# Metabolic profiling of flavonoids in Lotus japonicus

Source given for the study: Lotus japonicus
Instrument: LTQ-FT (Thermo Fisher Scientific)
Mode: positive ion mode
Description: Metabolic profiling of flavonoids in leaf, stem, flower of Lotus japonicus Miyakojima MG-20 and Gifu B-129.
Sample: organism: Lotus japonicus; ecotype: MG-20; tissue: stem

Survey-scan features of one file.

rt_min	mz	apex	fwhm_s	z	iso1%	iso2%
5.61	370.7456	8.4e3	3	-	-	-
5.61	624.6274	8.4e3	5	-	-	-
5.63	290.8471	3.0e4	5	-	-	-
5.63	478.9425	1.2e4	6	-	-	-
5.63	454.7073	8.4e3	4	-	-	-
5.65	682.5651	1.6e4	5	-	-	-
5.65	598.6038	1.5e4	5	-	-	-
5.65	850.4872	1.1e4	5	-	-	-
5.65	610.6304	1.1e4	5	-	-	-
5.65	684.5629	1.1e4	4	-	-	-
5.65	596.6064	9.9e3	5	-	-	-
5.66	448.7412	3.4e4	6	-	-	-
5.66	534.7003	2.8e4	6	-	-	-
5.66	522.6737	2.7e4	5	-	-	-
5.66	364.7798	2.5e4	5	-	-	-
5.66	524.6712	2.4e4	5	-	-	-
5.66	608.6327	2.2e4	5	-	-	-
5.66	776.5553	2.0e4	5	-	-	-
5.66	618.6617	2.0e4	5	-	-	-
5.66	692.5939	1.9e4	5	-	-	-
5.66	450.7389	1.9e4	5	-	-	-
5.66	606.6351	1.9e4	5	-	-	-
5.66	438.7124	1.7e4	5	-	-	-
5.66	690.5963	1.6e4	5	-	-	-
5.66	440.7098	1.6e4	5	-	-	-
5.66	280.8184	1.6e4	5	-	-	-
5.66	766.5263	1.5e4	5	-	-	-
5.66	860.5166	1.3e4	10	-	-	-
5.66	774.5578	1.3e4	5	-	-	-
5.66	526.6690	1.2e4	5	-	-	-
5.66	354.7510	1.1e4	5	-	-	-
5.66	680.5674	1.1e4	4	-	-	-
5.66	778.5529	1.1e4	5	-	-	-
5.66	764.5288	1.0e4	4	-	-	-
5.66	694.5917	9.9e3	4	-	-	-
5.66	840.4587	9.6e3	4	-	-	-
5.66	452.7365	9.4e3	3	-	-	-
5.66	536.6983	9.0e3	5	-	-	-
5.66	366.7776	8.7e3	5	-	-	-
5.68	542.7313	3.4e4	5	-	-	-
5.68	616.6639	2.9e4	5	-	-	-
5.68	374.8087	2.8e4	7	-	-	-
5.68	700.6251	1.9e4	6	-	-	-
5.68	460.7681	1.8e4	5	-	-	-
5.68	784.5864	1.5e4	6	-	-	-
5.68	702.6231	1.5e4	5	-	-	-
5.68	626.6929	1.5e4	5	-	-	-
5.68	786.5842	1.4e4	5	-	-	-
5.68	292.8453	1.2e4	5	-	-	-
5.68	710.6541	1.1e4	3	-	-	-
5.68	376.8068	1.1e4	7	-	-	-
5.68	944.4785	1.1e4	4	-	-	-
5.68	868.5477	1.0e4	4	-	-	-
5.68	870.5453	8.5e3	5	-	-	-
5.70	399.9113	8.8e3	5	-	-	-
5.71	208.9721	1.8e4	4	-	-	-
5.73	624.9214	3.8e4	3	-	-	-
5.73	548.9805	3.3e4	3	-	-	-
5.73	794.9299	3.0e4	3	-	-	-
5.73	452.9144	2.8e4	4	-	-	-
5.73	274.4958	1.9e4	3	-	-	-
5.73	587.9308	1.3e4	3	-	-	-
5.73	720.9796	1.1e4	4	-	-	-
5.74	341.0259	2.8e4	4	-	-	-
5.74	392.0385	1.5e4	5	-	-	-
5.80	265.1141	2.6e4	6	1	10	-
5.83	367.1392	1.2e4	6	-	-	-
5.85	399.1381	1.0e4	5	1	22	47
5.87	441.1759	8.8e3	5	-	-	-
5.89	258.1099	3.0e4	7	1	9	-
5.90	399.1394	1.9e4	5	1	12	25
5.92	813.2974	1.3e4	6	1	44	-
5.95	799.2818	1.3e4	7	1	34	-
5.97	705.1845	1.1e4	8	1	25	-
5.97	476.1972	8.3e3	5	-	-	-
5.99	489.1924	1.5e4	8	-	-	-
6.01	637.2295	1.4e4	11	-	-	-
6.03	504.1557	1.3e4	9	1	18	-
6.04	506.1714	9.5e3	11	-	-	-
6.06	396.2592	2.0e4	9	1	18	-
6.06	490.1677	9.4e3	4	-	-	-
6.06	714.1152	8.4e3	8	1	26	-
6.08	1179.4130	9.7e3	6	1	54	-
6.08	1070.3156	9.4e3	8	1	36	-
6.10	606.1874	1.0e4	10	1	22	-
6.11	395.0949	1.7e4	11	-	-	-
6.13	455.1087	1.7e4	4	1	20	-
6.13	504.1833	1.4e4	12	1	48	26
6.15	282.1069	3.0e4	6	-	-	-
6.15	282.1046	1.3e4	6	2	39	-
6.17	262.1283	3.3e4	7	-	-	-
6.17	549.2135	2.8e4	7	1	19	-
6.17	520.2233	2.4e4	6	-	-	-
6.17	389.1653	1.7e4	8	-	-	-
6.17	871.2678	9.9e3	5	-	-	-
6.17	227.5580	9.4e3	7	-	-	-
6.18	814.2816	3.1e4	9	1	32	-
6.18	593.2145	2.7e4	9	1	24	-
6.18	245.0883	1.8e4	8	2	20	-
6.18	726.2656	1.4e4	5	-	-	-
6.18	958.3234	1.3e4	6	1	41	-
6.18	976.3338	8.7e3	8	-	-	-
6.20	796.2710	3.8e4	6	1	36	-
6.20	434.1866	1.6e4	9	-	-	-
6.20	417.1601	1.1e4	7	-	-	-
6.20	289.0917	1.0e4	8	-	-	-
6.20	990.3501	9.4e3	8	1	47	-
6.21	687.1739	2.8e4	7	1	26	-
6.21	828.2971	1.8e4	8	1	37	-
6.21	849.2261	1.7e4	6	-	-	-
6.21	509.1474	1.6e4	6	-	-	-
6.21	671.1998	1.5e4	6	1	25	-
6.21	846.3079	1.1e4	9	-	-	-
6.21	867.2368	1.1e4	10	-	-	-
6.21	619.2186	9.9e3	9	-	-	-
6.23	705.1844	2.7e4	11	1	31	12
6.23	342.1394	1.8e4	8	-	-	-
6.23	870.3075	1.4e4	8	1	43	-
6.23	398.1656	1.1e4	9	-	-	-
6.23	360.1447	9.7e3	7	-	-	-
6.25	684.2551	2.3e4	10	1	27	-
6.25	416.1761	1.1e4	9	-	-	-
6.26	475.1768	3.1e4	14	1	16	-
6.26	527.1580	2.2e4	10	-	-	-
6.28	667.2285	2.8e4	7	-	-	-
6.28	689.2104	1.3e4	10	1	45	-
6.28	681.2303	1.0e4	10	-	-	-
6.28	591.1875	1.0e4	8	-	-	-
6.30	723.1948	2.2e4	9	1	27	-
6.30	702.2656	1.8e4	8	1	25	-
6.30	685.2388	1.8e4	6	1	26	-
6.30	381.0730	1.0e4	6	-	-	-
6.31	707.2210	3.7e4	9	1	25	-
6.31	704.2125	1.0e4	7	2	47	-
6.33	476.1972	1.3e4	7	-	-	-
6.36	767.2308	2.2e4	7	1	33	-
6.36	488.1972	1.2e4	7	1	26	-
6.36	309.9975	8.5e3	11	-	-	-
6.38	629.1321	2.3e4	10	1	25	-
6.38	613.1582	1.2e4	10	1	23	-
6.40	308.0004	9.8e3	27	-	-	-
6.42	608.2028	2.1e4	10	1	31	-
6.42	1139.6498	1.3e4	18	1	72	-
6.42	235.1803	9.2e3	11	-	-	-
6.43	814.9870	3.6e4	8	1	34	99
6.43	1123.6763	2.0e4	18	1	74	27
6.43	818.9814	2.0e4	7	1	27	29
6.43	812.9896	1.5e4	7	1	31	-
6.43	376.0380	1.4e4	28	-	-	-
6.43	446.1867	1.2e4	6	-	-	-
6.43	378.0350	1.2e4	27	-	-	-
6.45	1043.3759	1.2e4	7	1	39	-
6.45	1211.4156	1.1e4	9	1	33	27
6.45	309.9976	9.6e3	10	-	-	-
6.46	1227.3891	1.3e4	9	1	56	22
6.48	1101.6942	2.4e4	28	1	71	28
6.48	1392.5118	1.8e4	8	1	56	26
6.48	798.2999	1.2e4	6	2	65	-
6.52	370.1706	3.0e4	6	1	14	-
6.52	706.2395	1.4e4	6	1	27	-
6.52	465.0508	1.2e4	5	-	-	-
6.52	1430.4679	9.8e3	7	1	79	42
6.52	574.1975	9.3e3	6	-	-	-
6.53	365.1002	9.3e3	5	-	-	-
6.55	723.1953	2.0e4	5	1	27	-
6.55	459.1823	1.8e4	3	-	-	-
6.55	364.2693	1.1e4	9	1	22	-
6.57	322.1496	1.2e4	8	-	-	-
6.57	739.1589	1.2e4	4	-	-	-
6.58	800.3024	1.2e4	7	-	-	-
6.58	476.1972	1.0e4	15	-	-	-
6.62	440.1761	2.5e4	6	-	-	-
6.62	602.2288	2.2e4	5	1	21	-
6.62	782.2920	1.9e4	8	1	33	-
6.62	490.1764	1.4e4	14	-	-	-
6.62	849.2263	1.3e4	8	-	-	-
6.62	764.2807	9.1e3	5	-	-	-
6.64	833.2527	1.4e4	9	-	-	-
6.65	671.2001	3.5e4	9	1	27	-
6.65	487.1656	3.2e4	8	1	20	-
6.65	687.1740	3.2e4	8	1	27	-
6.65	828.2973	2.8e4	11	1	38	-
6.65	811.2706	1.9e4	7	1	36	-
6.65	578.2288	1.8e4	8	1	20	-
6.65	1008.3600	1.6e4	10	1	43	-
6.65	571.2343	1.5e4	7	-	-	-
6.65	667.2281	1.4e4	7	1	29	-
6.65	990.3496	1.4e4	7	1	46	-
6.65	398.1657	1.0e4	7	-	-	-
6.65	505.1761	9.7e3	8	-	-	-
6.65	706.1880	9.1e3	12	-	-	-
6.65	973.3229	9.0e3	6	1	57	-
6.65	506.2076	8.7e3	13	-	-	-
6.67	446.1867	2.9e4	8	1	14	-
6.67	363.0687	2.2e4	7	-	-	-
6.67	432.1710	1.1e4	9	-	-	-
6.67	483.1566	1.0e4	6	-	-	-
6.67	347.0947	9.4e3	5	-	-	-
6.67	342.1359	8.4e3	9	-	-	-
6.69	503.2081	1.7e4	8	1	23	-
6.69	229.0949	1.2e4	6	-	-	-
6.69	1170.4128	8.8e3	10	1	50	-
6.70	846.3078	3.0e4	10	1	32	-
6.70	360.1456	2.4e4	17	1	12	16
6.70	851.2631	1.6e4	12	1	35	-
6.70	1026.3707	1.6e4	10	-	-	-
6.70	261.1018	9.0e3	9	2	16	-
6.72	867.2372	1.5e4	11	-	-	-
6.72	746.3277	1.1e4	18	1	35	-
6.74	490.2128	2.3e4	7	1	26	-
6.74	637.2296	9.3e3	14	-	-	-
6.75	475.1768	2.5e4	16	1	19	-
6.77	533.1548	2.0e4	8	2	46	-
6.77	667.2482	2.0e4	13	-	-	-
6.77	702.2659	1.8e4	16	1	38	-
6.77	875.2701	1.5e4	7	1	31	-
6.77	541.1409	9.8e3	10	-	-	-
6.77	883.2560	8.8e3	7	2	65	-
6.77	309.9974	8.7e3	4	-	-	-
6.77	716.1962	8.4e3	8	2	55	-
6.79	704.2126	3.7e4	8	2	66	-
6.79	252.0962	2.3e4	7	-	-	-
6.79	712.1988	1.9e4	7	2	65	-
6.79	547.2342	1.9e4	6	-	-	-
6.79	739.1589	1.3e4	8	1	23	-
6.79	738.1506	9.9e3	8	-	-	-
6.80	252.0953	1.2e4	7	2	26	-
6.82	821.1520	9.5e3	8	-	-	-
6.85	989.2261	1.5e4	8	1	40	-
6.85	577.1061	1.1e4	9	-	-	-
6.87	725.2453	1.3e4	9	1	26	-
6.87	235.1803	1.1e4	15	-	-	-
6.89	309.9976	1.0e4	10	-	-	-
6.90	814.9870	3.0e4	20	1	35	90
6.90	818.9812	1.5e4	21	1	38	-
6.90	249.2058	1.0e4	21	-	-	-
6.92	812.9897	1.4e4	17	1	32	-
6.92	308.0005	1.0e4	23	-	-	-
6.94	593.2161	1.7e4	6	1	22	-
6.94	609.1901	1.5e4	7	1	29	-
6.96	543.1319	2.6e4	9	1	21	-
6.96	335.0638	2.5e4	7	1	14	-
6.96	1049.3632	1.7e4	9	1	46	19
6.96	1139.6502	1.4e4	18	1	68	31
6.96	1065.3367	1.2e4	10	1	43	-
6.96	881.3237	1.1e4	10	1	43	-
6.96	1043.3760	8.5e3	13	-	-	-
6.97	522.2027	3.0e4	9	1	18	-
6.97	839.2323	1.4e4	5	1	33	-
6.99	527.1580	3.5e4	9	1	17	-
7.03	235.1803	9.0e3	12	-	-	-
7.05	605.2032	9.0e3	7	-	-	-
7.06	1123.6761	3.4e4	22	1	69	25
7.06	309.9975	1.1e4	11	-	-	-
7.08	490.1764	3.1e4	7	1	18	-
7.08	811.4172	2.3e4	27	1	12	-
7.08	495.1318	1.8e4	7	1	18	-
7.08	684.2550	1.5e4	6	1	24	-
7.08	511.1056	1.5e4	8	-	-	-
7.08	448.2399	1.4e4	6	-	-	-
7.08	782.3851	1.1e4	5	1	40	-
7.08	489.0536	9.1e3	6	-	-	-
7.08	689.2104	8.8e3	6	-	-	-
7.10	608.2033	3.5e4	6	1	29	-
7.10	613.1583	1.6e4	4	-	-	-
7.10	475.0743	1.3e4	5	-	-	-
7.10	629.1320	1.3e4	5	-	-	-
7.10	459.1019	1.2e4	5	-	-	-
7.10	696.2010	1.0e4	4	-	-	-
7.10	443.1369	9.1e3	4	-	-	-
7.10	705.1840	8.9e3	7	-	-	-
7.11	800.2653	1.1e4	6	-	-	-
7.13	445.1925	3.3e4	5	-	-	-
7.13	622.2183	2.4e4	8	1	31	-
7.13	330.1395	1.0e4	6	-	-	-
7.13	881.3230	9.4e3	6	-	-	-
7.14	624.2339	3.4e4	7	-	-	-
7.14	392.1662	3.1e4	6	-	-	-
7.14	744.0817	2.1e4	10	-	-	-
7.14	205.1180	1.8e4	5	-	-	-
7.14	459.2080	1.8e4	6	-	-	-
7.14	629.1893	1.7e4	9	-	-	-
7.14	367.1168	1.5e4	5	-	-	-
7.14	214.1183	1.5e4	3	-	-	-
7.14	416.2138	1.1e4	4	-	-	-
7.14	643.1481	1.0e4	7	-	-	-
7.14	627.1739	9.4e3	8	-	-	-
7.14	346.1607	8.4e3	7	-	-	-
7.16	607.2074	3.3e4	6	-	-	-
7.16	219.1338	3.0e4	5	-	-	-
7.16	825.3339	2.1e4	4	-	-	-
7.16	430.2292	1.9e4	4	-	-	-
7.16	371.1129	1.8e4	5	-	-	-
7.16	332.0585	1.2e4	6	-	-	-
7.16	823.3179	1.1e4	5	-	-	-
7.16	332.0604	1.0e4	7	-	-	-
7.18	662.2131	2.1e4	8	-	-	-
7.18	414.1603	2.0e4	5	-	-	-
7.18	332.0553	8.7e3	7	-	-	-
7.19	811.3182	3.8e4	7	1	30	-
7.19	809.3024	2.3e4	7	1	36	19
7.19	201.1230	2.1e4	6	-	-	-
7.19	645.1635	1.9e4	8	-	-	-
7.19	679.2763	1.9e4	6	-	-	-
7.19	849.2970	1.9e4	6	-	-	-
7.19	205.1180	1.6e4	5	-	-	-
7.21	340.1236	1.2e4	6	-	-	-
7.24	309.9974	1.0e4	7	-	-	-
7.25	201.1233	2.2e4	8	-	-	-
7.27	332.1337	1.1e4	9	-	-	-
7.29	366.2842	1.4e4	6	-	-	-
7.29	440.1760	1.1e4	10	-	-	-
7.29	724.2865	8.6e3	8	-	-	-
7.30	249.2057	1.2e4	8	-	-	-
7.34	882.3072	1.9e4	10	1	41	-
7.37	809.3957	1.0e4	15	-	-	-
7.39	460.2022	1.8e4	13	-	-	-
7.39	635.1404	1.2e4	12	-	-	-
7.39	306.5798	9.4e3	12	-	-	-
7.39	308.0005	9.2e3	12	-	-	-
7.40	307.0830	1.9e4	13	1	8	-
7.40	711.1259	1.8e4	13	1	23	-
7.42	354.1757	1.2e4	11	-	-	-
7.44	366.2848	2.1e4	22	1	22	-
7.49	450.1579	1.0e4	25	-	-	-
7.52	428.1760	1.2e4	23	-	-	-
7.54	640.0727	1.5e4	20	-	-	-
7.56	818.9809	3.1e4	21	1	38	37
7.56	812.9895	2.4e4	20	1	32	-
7.56	378.0349	1.8e4	50	-	-	-
7.56	376.0379	1.6e4	30	-	-	-
7.56	235.1803	1.4e4	14	-	-	-
7.56	638.0753	1.0e4	23	1	27	-
7.56	674.1298	9.5e3	18	1	32	51
7.59	309.9975	1.1e4	24	-	-	-
7.72	235.1803	1.4e4	14	1	13	-
7.72	308.0003	1.2e4	17	-	-	-
7.72	381.1324	1.0e4	29	-	-	-
7.77	609.2671	9.5e3	51	-	-	-
7.81	309.9974	1.4e4	8	-	-	-
7.86	308.0004	1.3e4	34	-	-	-
7.86	308.0908	9.0e3	9	-	-	-
7.89	376.0378	1.7e4	78	-	-	-
7.91	309.9974	1.1e4	23	-	-	-
8.08	249.2058	9.8e3	47	-	-	-
8.10	235.1802	1.1e4	14	1	21	-
8.17	308.0908	1.3e4	18	-	-	-
8.21	378.0349	1.5e4	56	-	-	-
8.28	235.1803	9.7e3	7	1	21	-
8.36	235.1802	9.2e3	7	-	-	-
8.42	309.9974	1.1e4	14	-	-	-
8.42	235.1803	9.7e3	10	-	-	-
8.44	308.0004	1.0e4	11	-	-	-
8.53	309.9974	1.2e4	14	-	-	-
8.57	235.1802	1.1e4	32	1	19	-
8.70	308.0004	1.1e4	25	-	-	-
8.79	309.9974	1.1e4	8	-	-	-
8.90	249.2058	9.1e3	9	-	-	-
8.92	309.9973	1.0e4	7	1	18	36
9.04	308.0909	2.1e4	67	1	11	7
9.04	376.0378	1.4e4	6	-	-	-
9.10	309.9975	1.1e4	27	-	-	-
9.12	235.1802	8.5e3	5	-	-	-
9.16	249.2058	9.1e3	13	-	-	-
9.25	308.0004	1.0e4	34	-	-	-
9.27	235.1802	9.2e3	6	-	-	-
9.39	308.0908	8.9e3	5	-	-	-
9.45	249.2058	9.7e3	20	-	-	-
9.47	378.0349	1.3e4	54	1	21	-
9.51	309.9974	1.1e4	10	-	-	-
9.58	308.0004	1.2e4	18	-	-	-
9.64	249.2057	9.6e3	10	1	16	-
9.70	309.9974	1.0e4	34	1	17	30
9.80	249.2058	1.1e4	13	-	-	-
9.81	308.0003	9.7e3	10	-	-	-
9.85	235.1803	1.0e4	30	-	-	-
9.88	816.9837	9.3e3	29	-	-	-
9.99	308.0003	9.3e3	5	1	21	-
10.07	814.9867	1.0e4	27	1	33	-
10.13	811.3178	2.9e4	3	-	-	-
10.13	228.1340	2.2e4	4	-	-	-
10.13	624.2338	1.6e4	5	1	15	-
10.13	629.1893	1.4e4	5	-	-	-
10.18	809.3956	2.2e4	6	-	-	-
10.18	371.1129	1.1e4	5	-	-	-
10.20	378.0349	1.3e4	23	-	-	-
10.23	1139.6494	1.5e4	30	1	62	-
10.31	249.2057	8.7e3	11	-	-	-
10.37	309.9974	1.2e4	15	-	-	-
10.39	376.0378	1.4e4	29	-	-	-
10.39	308.0004	9.9e3	24	-	-	-
10.40	615.1743	1.1e4	8	1	15	-
10.44	308.0004	1.1e4	4	-	-	-
10.46	378.0349	1.4e4	24	-	-	-
10.46	309.9974	9.5e3	9	-	-	-
10.48	235.1803	9.7e3	25	-	-	-
10.52	664.1157	2.6e4	13	1	24	-
10.59	249.2058	1.0e4	19	-	-	-
10.61	309.9974	1.1e4	6	-	-	-
10.63	1125.6821	1.3e4	40	-	-	-
